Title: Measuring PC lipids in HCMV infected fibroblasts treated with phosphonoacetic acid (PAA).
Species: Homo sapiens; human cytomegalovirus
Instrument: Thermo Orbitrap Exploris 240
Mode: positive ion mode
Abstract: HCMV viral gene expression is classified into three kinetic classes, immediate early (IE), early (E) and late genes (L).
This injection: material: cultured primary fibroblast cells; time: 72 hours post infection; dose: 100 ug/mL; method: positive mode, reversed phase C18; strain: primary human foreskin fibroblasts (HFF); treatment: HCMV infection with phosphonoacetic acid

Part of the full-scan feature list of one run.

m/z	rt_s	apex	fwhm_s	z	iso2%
748.548	350	6.9e5	9	-	-
941.761	350	4.6e5	5	1	-
821.521	350	4.2e5	21	-	-
439.462	351	3.6e5	17	-	-
507.387	353	6.9e5	35	-	-
999.803	353	3.7e5	5	-	-
311.294	354	3.2e5	6	-	-
430.389	356	5.5e5	29	-	-
550.410	356	4.0e5	11	-	-
592.457	356	2.6e5	8	-	-
783.574	357	5.3e5	20	-	-
453.367	357	2.7e5	12	-	-
345.336	358	7.8e5	4	-	-
961.674	358	4.6e5	4	-	-
212.201	358	4.6e5	12	-	-
444.405	358	4.5e5	12	-	-
571.396	358	4.3e5	4	-	-
578.441	358	4.2e5	17	-	-
506.420	358	4.1e5	29	-	-
560.430	358	3.2e5	8	-	-
262.152	358	2.6e5	14	-	-
624.995	358	1.9e5	9	-	-
532.399	359	5.4e5	23	-	-
777.233	359	4.3e5	4	-	-
1197.683	360	8.1e5	4	1	-
862.625	360	6.1e5	4	-	-
451.375	360	3.4e5	9	-	-
202.180	360	3.3e5	34	-	-
610.184	360	2.2e5	7	-	-
606.473	360	2.2e5	8	-	-
431.238	361	6.0e5	24	-	-
472.436	361	5.7e5	25	-	-
481.398	361	5.2e5	30	-	-
853.709	362	7.8e5	5	1	-
312.326	362	7.6e5	22	-	-
591.436	362	7.6e5	17	-	-
495.414	362	5.6e5	31	-	-
548.386	363	4.2e5	13	1	-
774.564	363	3.2e5	12	-	-
409.329	363	3.1e5	4	-	-
321.315	363	2.4e5	10	-	-
518.383	363	2.4e5	7	-	-
832.240	364	3.4e5	17	-	-
226.217	365	2.1e5	40	-	-
1082.693	366	7.1e5	5	1	-
650.475	366	6.6e5	8	1	-
911.750	366	5.5e5	5	1	-
558.473	366	4.1e5	6	-	-
430.914	366	2.5e5	18	-	-
673.527	367	7.1e5	5	-	-
338.284	367	4.8e5	25	-	-
360.324	367	2.9e5	7	-	-
367.263	367	2.7e5	5	-	-
1022.663	367	2.0e5	7	-	-
453.367	367	1.7e5	17	-	-
550.410	367	1.4e5	23	-	-
453.478	368	3.4e5	16	-	-
439.462	368	2.6e5	17	-	-
718.538	368	1.8e5	9	-	-
563.405	368	1.4e5	9	-	-
969.792	368	3.1e5	5	-	-
497.381	368	1.3e5	17	-	-
850.544	368	1.2e5	5	-	-
764.543	369	6.8e5	5	1	-
719.569	369	4.0e5	5	1	-
812.543	369	3.3e5	7	-	-
791.481	369	2.9e5	8	-	-
371.101	369	2.3e5	6	-	-
425.446	369	2.0e5	21	-	-
592.439	369	1.5e5	9	-	-
424.897	369	1.4e5	18	-	-
769.498	370	5.9e5	7	1	-
467.493	370	4.4e5	15	-	-
747.517	370	4.0e5	7	1	-
560.431	370	1.6e5	24	-	-
544.436	370	1.5e5	28	-	-
934.640	371	7.4e5	6	1	-
887.693	371	4.0e5	4	-	-
687.559	371	2.1e5	4	-	-
256.046	371	1.9e5	15	-	-
1027.834	371	1.9e5	6	-	-
732.552	371	1.2e5	13	-	-
556.255	372	2.5e5	15	-	-
661.527	372	1.8e5	7	1	-
279.093	372	1.4e5	7	-	-
862.558	372	1.2e5	5	-	-
423.326	373	3.4e5	39	-	-
736.546	373	1.7e5	12	-	-
611.185	373	1.0e5	7	-	-
437.345	373	9.6e4	7	-	-
826.544	374	7.2e5	6	1	-
549.487	374	5.9e5	6	1	-
850.251	374	5.6e5	4	1	77
831.499	374	5.3e5	6	1	-
865.496	374	4.2e5	5	1	-
520.436	374	3.1e5	24	1	-
420.319	374	1.7e5	14	-	-
441.297	374	1.7e5	12	-	-
362.926	374	1.6e5	28	-	-
355.070	374	1.5e5	13	-	-
746.533	374	1.3e5	15	-	-
859.486	374	1.1e5	6	-	-
606.473	374	7.5e4	7	-	-
809.517	375	3.3e5	5	1	-
853.481	375	2.9e5	5	-	-
385.274	375	2.1e5	4	-	-
922.654	375	9.9e4	5	-	-
821.532	376	4.9e5	6	1	-
625.381	376	4.0e5	13	1	-
843.667	376	3.8e5	4	1	-
1040.673	376	3.6e5	5	-	-
817.497	376	3.1e5	8	1	-
642.408	376	2.0e5	13	1	-
684.455	376	1.9e5	8	-	-
337.274	376	1.7e5	7	-	-
762.564	376	1.6e5	8	-	-
409.310	376	1.5e5	12	-	-
283.263	376	1.4e5	21	-	-
835.239	376	1.0e5	9	-	-
906.259	376	9.8e4	7	-	-
699.255	376	7.9e4	7	-	-
795.514	377	5.9e5	7	1	-
419.316	377	5.5e5	20	-	-
773.531	377	2.9e5	11	1	-
1181.752	377	2.8e5	4	-	-
698.472	377	2.1e5	11	1	-
368.380	377	1.8e5	14	-	-
841.497	377	1.4e5	7	-	-
340.292	377	9.5e4	6	-	-
717.554	378	2.9e5	11	-	-
804.611	378	2.7e5	9	1	-
664.491	378	2.4e5	9	-	-
778.559	378	2.3e5	8	-	-
566.418	378	2.0e5	4	-	-
716.229	378	1.8e5	5	-	-
718.226	378	1.2e5	6	-	-
786.566	378	9.3e4	4	-	-
879.497	379	6.4e5	6	1	-
814.559	379	4.8e5	9	1	-
1170.746	379	3.6e5	5	1	-
1015.472	379	2.0e5	5	-	-
303.225	379	1.8e5	25	-	-
564.546	379	1.5e5	13	-	-
873.486	379	1.4e5	4	1	-
936.653	379	1.4e5	5	-	-
835.533	380	7.0e5	7	1	18
900.560	380	3.2e5	6	1	-
905.513	380	2.3e5	22	-	-
467.383	380	7.9e4	9	-	-
599.503	381	3.8e5	6	-	-
903.497	381	2.9e5	5	-	-
221.117	381	8.7e4	12	-	-
1062.634	382	6.6e5	5	1	-
463.426	382	3.3e5	13	-	-
864.574	382	2.1e5	7	1	-
800.579	382	1.4e5	12	1	-
517.446	382	1.1e5	8	-	-
712.486	383	7.8e5	6	1	-
771.514	383	7.3e5	5	1	-
749.532	383	6.0e5	5	1	-
833.501	383	3.3e5	6	-	-
793.497	383	3.3e5	6	-	-
313.274	383	2.9e5	10	-	-
731.522	383	2.6e5	5	-	-
802.594	383	1.5e5	22	-	-
929.473	383	1.4e5	4	-	-
700.254	383	7.4e4	11	-	-
766.559	384	8.0e5	6	1	-
808.606	384	1.1e5	4	-	-
926.575	385	6.2e5	6	1	-
840.575	385	4.6e5	10	1	-
1003.776	385	2.4e5	4	-	-
608.465	385	2.1e5	12	-	-
636.460	385	1.6e5	4	-	-
822.533	385	1.6e5	9	-	-
816.575	386	4.8e5	10	1	-
340.357	386	3.6e5	12	-	-
764.544	386	3.1e5	7	-	-
986.670	386	2.6e5	5	-	-
1065.487	386	2.3e5	5	1	-
1004.682	386	2.0e5	6	1	-
1046.730	386	1.8e5	4	-	-
846.533	386	1.8e5	13	-	-
534.451	386	1.5e5	10	-	-
520.400	386	1.4e5	15	-	-
800.546	386	1.3e5	7	-	-
756.618	386	1.3e5	4	-	-
923.502	387	3.5e5	7	-	-
748.548	387	3.3e5	9	-	-
1018.698	387	1.8e5	4	-	-
972.654	387	1.5e5	5	-	-
690.507	388	5.9e5	13	1	-
848.637	388	5.3e5	5	-	-
756.479	388	1.8e5	17	-	-
761.221	388	1.7e5	17	-	-
604.449	388	1.4e5	9	-	-
399.383	388	1.2e5	4	-	-
746.568	388	9.0e4	10	-	-
757.538	389	6.7e5	10	1	-
834.622	389	6.7e5	6	1	-
